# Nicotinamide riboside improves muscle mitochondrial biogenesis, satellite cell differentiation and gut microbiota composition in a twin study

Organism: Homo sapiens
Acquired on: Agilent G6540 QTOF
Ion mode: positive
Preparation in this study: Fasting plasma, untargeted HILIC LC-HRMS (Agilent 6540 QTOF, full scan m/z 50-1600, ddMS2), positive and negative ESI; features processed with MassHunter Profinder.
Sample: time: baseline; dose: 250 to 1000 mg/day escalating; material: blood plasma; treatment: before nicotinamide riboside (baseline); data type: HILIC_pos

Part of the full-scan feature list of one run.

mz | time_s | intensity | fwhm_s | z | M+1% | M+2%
422.348 | 5 | 5.9e2 | 2 | - | - | -
214.180 | 6 | 5.7e2 | 10 | - | - | -
243.208 | 7 | 8.2e2 | 5 | - | - | -
410.349 | 7 | 4.7e2 | 8 | - | - | -
396.329 | 7 | 4.3e2 | 3 | - | - | -
167.157 | 7 | 4.2e2 | 6 | - | - | -
181.170 | 8 | 5.6e2 | 12 | - | - | -
224.137 | 8 | 3.9e2 | 5 | - | - | -
216.195 | 9 | 6.7e2 | 12 | - | - | -
145.076 | 9 | 4.9e2 | 14 | - | - | -
369.349 | 10 | 4.7e2 | 4 | - | - | -
421.353 | 10 | 4.3e2 | 3 | - | - | -
337.325 | 11 | 6.3e2 | 15 | - | - | -
173.128 | 11 | 5.5e2 | 6 | - | - | -
169.086 | 11 | 4.3e2 | 4 | - | - | -
256.263 | 12 | 5.8e2 | 6 | - | - | -
422.350 | 12 | 4.5e2 | 5 | - | - | -
277.198 | 12 | 6.5e2 | 13 | - | - | -
112.038 | 12 | 5.6e2 | 4 | - | - | -
230.177 | 12 | 5.3e2 | 8 | - | - | -
337.143 | 13 | 9.0e2 | 12 | - | - | -
382.375 | 13 | 6.1e2 | 5 | - | - | -
164.145 | 13 | 6.0e2 | 5 | - | - | -
126.110 | 13 | 5.0e2 | 12 | - | - | -
351.331 | 13 | 7.4e2 | 7 | - | - | -
156.138 | 13 | 4.7e2 | 9 | - | - | -
235.133 | 13 | 4.2e2 | 19 | - | - | -
251.155 | 14 | 8.0e2 | 2 | - | - | -
210.163 | 14 | 5.8e2 | 5 | - | - | -
484.405 | 15 | 5.1e2 | 6 | - | - | -
566.566 | 15 | 4.5e2 | 6 | - | - | -
199.131 | 15 | 1.2e3 | 13 | - | - | -
300.201 | 15 | 7.4e2 | 13 | - | - | -
225.192 | 15 | 5.2e2 | 12 | - | - | -
396.359 | 15 | 4.4e2 | 4 | - | - | -
313.331 | 15 | 4.0e2 | 6 | - | - | -
243.207 | 16 | 7.3e2 | 15 | - | - | -
251.184 | 16 | 7.0e2 | 13 | - | - | -
227.211 | 16 | 6.2e2 | 5 | - | - | -
454.374 | 16 | 6.1e2 | 7 | - | - | -
